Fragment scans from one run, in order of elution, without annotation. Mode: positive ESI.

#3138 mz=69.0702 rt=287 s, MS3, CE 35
54.5917, 85%
56.9739, 84%
57.8066, 98%
59.7477, 89%
60.4548, 75%
61.8071, 90%
61.9611, 83%
62.6021, 92%
66.7941, 100%

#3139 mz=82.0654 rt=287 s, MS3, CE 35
55.0542, 100%
57.2578, 48%
57.4088, 39%
58.8484, 38%
59.8539, 45%
60.3560, 45%
60.5121, 41%
62.3956, 40%
66.4401, 39%
68.7200, 42%

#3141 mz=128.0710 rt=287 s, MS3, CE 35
51.7842, 78%
55.5283, 100%

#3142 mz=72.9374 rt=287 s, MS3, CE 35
55.9348, 31%
72.9373, 100%

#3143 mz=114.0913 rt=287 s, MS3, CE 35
51.6881, 94%
55.5785, 89%
56.0325, 88%
61.8609, 89%
62.8626, 93%
62.9017, 100%
64.3027, 97%
72.7821, 93%
75.7099, 89%
76.3755, 100%

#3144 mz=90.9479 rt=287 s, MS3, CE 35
52.8389, 86%
55.6394, 91%
59.4694, 85%
61.2907, 79%
77.5046, 94%
79.2355, 100%
79.6614, 78%
81.7809, 78%
83.8447, 87%
85.6044, 81%

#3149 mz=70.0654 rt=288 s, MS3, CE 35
51.6771, 4%
53.7237, 6%
53.7535, 5%
53.7776, 6%
54.9591, 4%
57.6851, 6%
58.0375, 5%
60.8859, 5%
62.4857, 4%
70.0653, 100%

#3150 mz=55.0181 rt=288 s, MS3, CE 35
50.7665, 77%
51.3117, 100%
53.4148, 77%

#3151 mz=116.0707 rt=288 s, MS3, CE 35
116.3111, 100%

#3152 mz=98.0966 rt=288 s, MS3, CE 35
66.1916, 16%
70.0656, 58%
90.8828, 21%
98.0966, 100%

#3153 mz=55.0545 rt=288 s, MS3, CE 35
51.0233, 100%
51.9850, 85%

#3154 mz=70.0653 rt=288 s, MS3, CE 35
50.8878, 100%
57.1974, 98%

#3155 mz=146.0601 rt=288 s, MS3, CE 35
86.8948, 19%
94.9908, 26%
128.0504, 72%
146.0606, 100%

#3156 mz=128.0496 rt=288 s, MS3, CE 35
67.1971, 18%
77.0386, 80%
91.0537, 23%
95.0498, 20%
101.0390, 53%
119.0493, 38%
128.0497, 100%

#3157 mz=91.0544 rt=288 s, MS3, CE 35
62.6233, 17%
65.0392, 53%
80.2595, 16%
91.0543, 100%

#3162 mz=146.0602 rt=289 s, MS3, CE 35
91.0543, 7%
128.0495, 69%
146.0601, 100%

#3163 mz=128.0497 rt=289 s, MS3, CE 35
75.0230, 10%
77.0387, 46%
91.0547, 23%
95.0491, 26%
101.0385, 30%
119.0490, 25%
120.0433, 8%
128.0495, 100%

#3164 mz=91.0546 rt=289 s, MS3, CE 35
75.0237, 100%
82.8356, 31%
91.0545, 90%

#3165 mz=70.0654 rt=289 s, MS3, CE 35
51.8489, 3%
66.8197, 4%
68.0497, 4%
70.0654, 100%

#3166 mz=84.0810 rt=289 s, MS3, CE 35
56.0498, 100%
57.3020, 76%
82.1937, 76%

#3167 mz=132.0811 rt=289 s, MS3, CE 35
130.0657, 77%
132.0812, 100%

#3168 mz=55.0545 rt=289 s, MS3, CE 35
54.0773, 100%

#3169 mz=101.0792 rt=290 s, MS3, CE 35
51.4867, 85%
51.8264, 81%
58.3319, 92%
58.7737, 80%
60.5649, 91%
62.7009, 82%
64.4218, 80%
86.6170, 83%
91.8220, 89%
101.0785, 100%

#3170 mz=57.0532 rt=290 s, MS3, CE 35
50.7685, 78%
51.6424, 76%
51.7036, 76%
52.6348, 100%
53.9108, 87%

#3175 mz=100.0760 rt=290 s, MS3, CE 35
53.9855, 8%
55.0545, 10%
56.0497, 47%
100.0759, 100%

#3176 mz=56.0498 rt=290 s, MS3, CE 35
50.4506, 26%
53.9323, 30%
56.0500, 100%

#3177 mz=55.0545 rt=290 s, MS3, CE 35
51.1232, 100%
51.7587, 85%

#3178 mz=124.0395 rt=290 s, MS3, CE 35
78.0341, 25%
80.0497, 47%
96.0445, 14%
101.1997, 5%
111.5950, 5%
124.0393, 100%

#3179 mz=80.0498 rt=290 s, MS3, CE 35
53.0389, 16%
80.0497, 100%

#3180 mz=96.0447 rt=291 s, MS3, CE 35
58.5914, 4%
63.1746, 4%
68.0496, 11%
78.0341, 20%
83.7510, 4%
96.0445, 100%

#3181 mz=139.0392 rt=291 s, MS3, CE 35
65.0389, 100%
77.0469, 6%
93.0336, 66%
93.2768, 6%
100.8304, 7%
111.0436, 36%

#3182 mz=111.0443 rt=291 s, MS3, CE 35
65.0387, 100%
67.5726, 15%
69.9685, 17%
97.6357, 16%

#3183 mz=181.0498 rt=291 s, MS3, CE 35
59.8939, 88%
60.1015, 83%
61.4803, 79%
80.2388, 89%
87.5396, 81%
90.6205, 90%
101.8374, 80%
111.0449, 100%
143.1185, 82%
178.2745, 95%

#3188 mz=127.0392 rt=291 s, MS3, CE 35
53.0390, 11%
55.0186, 4%
70.1023, 3%
109.0288, 9%
127.0390, 100%

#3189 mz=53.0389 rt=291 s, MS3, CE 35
51.0233, 100%
53.0386, 59%

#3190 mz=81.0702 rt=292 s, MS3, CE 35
53.0390, 100%
79.0550, 88%
81.0698, 63%

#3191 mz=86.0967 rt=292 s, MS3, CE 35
51.3723, 13%
69.0700, 18%
86.0963, 100%

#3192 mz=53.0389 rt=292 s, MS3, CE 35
50.1850, 76%
53.0390, 100%

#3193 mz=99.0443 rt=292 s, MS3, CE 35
57.0337, 98%
57.5934, 79%
58.1663, 77%
66.7123, 75%
71.3040, 82%
71.3143, 91%
79.9971, 83%
83.7807, 77%
86.2013, 73%
86.7301, 100%

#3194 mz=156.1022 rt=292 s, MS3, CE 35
53.8848, 65%
100.5513, 70%
129.6961, 73%
131.1056, 81%
148.1746, 100%

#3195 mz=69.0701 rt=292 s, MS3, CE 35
59.6063, 92%
63.2828, 100%

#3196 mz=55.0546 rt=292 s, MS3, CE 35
50.1039, 93%
51.0237, 89%
51.3315, 90%
52.0429, 100%
53.3611, 89%

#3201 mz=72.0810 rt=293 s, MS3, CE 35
55.0546, 21%
56.0499, 13%
57.0576, 28%
70.0655, 19%
72.0810, 100%

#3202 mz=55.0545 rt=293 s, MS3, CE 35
50.0316, 96%
51.0686, 91%
51.7253, 100%
51.8636, 100%
52.0117, 81%
53.1828, 87%

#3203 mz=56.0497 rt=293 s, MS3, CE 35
53.3832, 100%
56.0495, 92%

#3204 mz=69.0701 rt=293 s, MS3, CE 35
50.9508, 80%
52.6616, 98%
55.5378, 92%
57.1157, 100%
61.5047, 88%
66.1951, 76%
67.0665, 87%

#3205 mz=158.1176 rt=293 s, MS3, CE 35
53.0098, 51%
84.3404, 51%
148.1822, 100%

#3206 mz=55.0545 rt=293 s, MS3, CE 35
51.8000, 100%
52.7313, 81%

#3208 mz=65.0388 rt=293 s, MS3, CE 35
52.9280, 88%
53.0230, 83%
54.2436, 93%
56.4839, 81%
56.6242, 85%
56.9706, 84%
59.3245, 84%
61.2005, 100%
62.8395, 77%
65.0395, 100%

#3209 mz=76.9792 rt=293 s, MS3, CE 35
51.0232, 100%
55.5191, 50%
56.4319, 45%
57.2056, 43%
57.3870, 42%
57.8187, 51%
58.2400, 57%
59.6260, 45%
63.0682, 45%
70.3847, 47%

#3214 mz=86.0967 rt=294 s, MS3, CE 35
55.0917, 90%
55.4736, 78%
55.8911, 78%
57.0572, 100%
59.9320, 82%
74.9606, 86%
79.6359, 79%
80.8745, 88%
81.1917, 81%
81.8590, 78%

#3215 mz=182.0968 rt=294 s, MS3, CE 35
55.4195, 12%
66.7066, 12%
71.6268, 13%
148.1711, 22%
148.1944, 16%
167.0718, 81%
178.2792, 46%
182.0958, 100%

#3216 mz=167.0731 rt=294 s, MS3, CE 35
69.1812, 5%
69.3957, 6%
83.0058, 5%
92.7642, 5%
93.5712, 6%
105.2469, 6%
111.9784, 6%
148.1852, 11%
167.0728, 100%

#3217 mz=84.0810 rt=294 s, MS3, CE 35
55.0545, 5%
56.0497, 37%
67.0548, 4%
73.6874, 2%
82.0654, 10%
84.0810, 100%

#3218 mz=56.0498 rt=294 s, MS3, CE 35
50.2956, 86%
52.5053, 85%
53.0958, 100%
53.5989, 81%
53.8860, 95%
54.0750, 83%
54.2903, 99%
56.0507, 92%

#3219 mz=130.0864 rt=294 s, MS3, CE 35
69.3766, 81%
82.7010, 100%
84.9708, 75%
86.8150, 79%

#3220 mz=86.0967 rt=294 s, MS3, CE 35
86.0965, 100%

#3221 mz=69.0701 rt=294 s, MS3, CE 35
52.5700, 68%
54.5544, 76%
57.9061, 71%
59.4799, 100%
64.1104, 81%
64.2285, 92%
64.7476, 88%
66.3106, 78%
66.5034, 94%
67.1966, 80%

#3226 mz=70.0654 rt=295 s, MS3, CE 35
60.3356, 6%
68.0489, 6%
70.0654, 100%

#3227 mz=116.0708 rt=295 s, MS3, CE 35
53.6802, 87%
61.8506, 96%
65.4025, 88%
73.6177, 100%
78.7504, 95%
85.0114, 92%
91.6389, 89%
95.8535, 87%
97.6923, 92%
113.0052, 100%

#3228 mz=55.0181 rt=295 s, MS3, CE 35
50.9280, 100%
50.9339, 82%
52.3855, 86%
52.6132, 87%

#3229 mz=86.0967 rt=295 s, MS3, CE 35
51.7924, 18%
86.0968, 100%

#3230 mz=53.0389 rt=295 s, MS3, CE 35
50.3780, 100%

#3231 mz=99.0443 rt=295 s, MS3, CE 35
51.5819, 77%
52.8524, 77%
58.7581, 78%
60.0019, 88%
69.1418, 100%
70.1948, 83%
81.9374, 87%
90.2386, 79%
90.6449, 81%
91.2903, 80%

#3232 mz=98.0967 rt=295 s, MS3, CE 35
51.4345, 19%
64.6995, 27%
70.0654, 71%
98.0966, 100%

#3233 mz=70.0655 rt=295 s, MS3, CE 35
67.0515, 96%
70.0653, 100%

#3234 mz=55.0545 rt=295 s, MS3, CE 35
50.0674, 100%
52.0920, 92%

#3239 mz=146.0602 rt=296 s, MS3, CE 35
91.0545, 5%
118.0654, 4%
128.0495, 68%
146.0601, 100%

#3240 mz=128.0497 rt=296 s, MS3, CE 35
51.0234, 3%
75.0231, 13%
77.0388, 46%
91.0544, 21%
95.0492, 25%
101.0387, 31%
105.0449, 4%
119.0493, 24%
120.0448, 4%
128.0495, 100%

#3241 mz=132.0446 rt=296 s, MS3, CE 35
65.2535, 4%
66.2060, 5%
77.0388, 23%
90.9842, 4%
95.0495, 12%
104.0497, 100%
132.0443, 70%

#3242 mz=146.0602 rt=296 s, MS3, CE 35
78.3582, 3%
120.5960, 3%
128.0495, 51%
146.0600, 100%

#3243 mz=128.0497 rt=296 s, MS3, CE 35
51.0232, 7%
54.9207, 5%
75.0231, 16%
77.0388, 75%
91.0542, 27%
95.0488, 27%
101.0386, 37%
119.0488, 37%
128.0496, 100%

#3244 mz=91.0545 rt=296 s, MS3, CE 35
65.0391, 62%
75.0232, 66%
91.0544, 100%

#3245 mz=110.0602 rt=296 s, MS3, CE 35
59.1858, 40%
89.4696, 41%
110.0603, 100%

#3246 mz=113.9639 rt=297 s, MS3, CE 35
54.5460, 18%
57.0698, 20%
59.2073, 18%
62.7328, 19%
67.4405, 18%
72.9375, 100%
74.4224, 19%
78.0769, 19%
79.4324, 21%
90.0919, 19%

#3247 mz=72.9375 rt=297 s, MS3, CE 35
72.9375, 100%

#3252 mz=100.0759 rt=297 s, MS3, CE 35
55.9430, 7%
56.0500, 47%
72.0811, 10%
81.0739, 7%
82.0651, 8%
100.0760, 100%

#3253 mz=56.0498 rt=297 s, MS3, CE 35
51.2568, 28%
51.2975, 25%
53.9511, 21%
56.0499, 100%

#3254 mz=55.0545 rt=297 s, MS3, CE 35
51.7612, 98%
51.7915, 100%

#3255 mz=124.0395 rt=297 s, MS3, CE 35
62.7453, 5%
78.0340, 23%
80.0496, 45%
83.5963, 5%
96.0447, 11%
124.0395, 100%

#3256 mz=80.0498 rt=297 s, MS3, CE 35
53.0389, 17%
58.0178, 2%
65.6849, 3%
69.5063, 2%
80.0497, 100%

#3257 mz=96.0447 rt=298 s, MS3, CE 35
58.8164, 4%
62.3821, 4%
62.6030, 5%
68.0496, 7%
78.0342, 15%
96.0446, 100%

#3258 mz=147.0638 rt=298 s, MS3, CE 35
57.7462, 10%
117.0369, 9%
129.0528, 61%
147.0638, 100%

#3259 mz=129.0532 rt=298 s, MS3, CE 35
76.0266, 20%
77.0387, 31%
78.0420, 45%
92.0579, 18%
95.0499, 15%
96.0533, 12%
102.0415, 45%
120.0527, 27%
121.0473, 13%
129.0529, 100%

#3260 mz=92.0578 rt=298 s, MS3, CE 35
51.9219, 44%
92.0580, 100%

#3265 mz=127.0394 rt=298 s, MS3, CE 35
53.0390, 10%
55.0181, 4%
109.0292, 8%
127.0390, 100%

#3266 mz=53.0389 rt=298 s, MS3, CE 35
51.0234, 100%

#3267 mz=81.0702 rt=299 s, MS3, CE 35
53.0390, 100%
75.8299, 35%
79.0548, 70%
81.0702, 72%

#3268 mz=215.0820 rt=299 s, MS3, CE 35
69.4404, 14%
148.1839, 28%
169.0764, 28%
178.2608, 24%
178.2968, 31%
215.0818, 100%

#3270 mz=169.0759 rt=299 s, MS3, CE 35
57.0796, 31%
74.4413, 29%
148.1683, 46%
155.2768, 40%
169.0765, 100%

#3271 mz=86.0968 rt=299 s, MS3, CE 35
54.0587, 13%
58.1426, 13%
67.5889, 16%
86.0965, 100%

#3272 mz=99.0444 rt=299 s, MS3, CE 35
79.9997, 90%
81.7963, 91%
84.2715, 92%
88.4717, 100%

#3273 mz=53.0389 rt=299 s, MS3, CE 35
51.8878, 86%
52.0678, 87%
52.4196, 100%

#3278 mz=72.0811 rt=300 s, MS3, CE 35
55.0547, 17%
56.0497, 17%
57.0576, 24%
70.0655, 20%
72.0809, 100%

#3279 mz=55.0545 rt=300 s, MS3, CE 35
54.5276, 100%

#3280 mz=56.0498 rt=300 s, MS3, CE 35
50.2929, 50%
50.4971, 57%
52.3484, 65%
52.6240, 50%
53.4126, 62%
54.2542, 66%
54.3192, 54%
56.0500, 100%

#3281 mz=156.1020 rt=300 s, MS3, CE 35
104.6296, 55%
148.1875, 100%

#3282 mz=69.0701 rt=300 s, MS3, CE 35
50.0213, 93%
51.8072, 84%
52.6408, 85%
53.1800, 85%
53.2968, 96%
54.5425, 93%
55.9591, 97%
56.0408, 85%
58.7457, 94%
65.8078, 100%

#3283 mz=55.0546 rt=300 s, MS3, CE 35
52.9120, 100%

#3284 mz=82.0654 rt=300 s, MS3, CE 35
53.0390, 65%
55.0546, 100%
77.7824, 51%

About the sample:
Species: Homo sapiens
Acquired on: Thermo Fusion Tribrid Orbitrap
Sample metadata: material: feces; extract: 80% methanol with 0.1% formic acid; treatment: defined diet; chromatography: Reversed phase; BEH C18 column (2.1 × 100 mm, 1.7 µm particle size; )
Study: Global profiling for human feces
Accession: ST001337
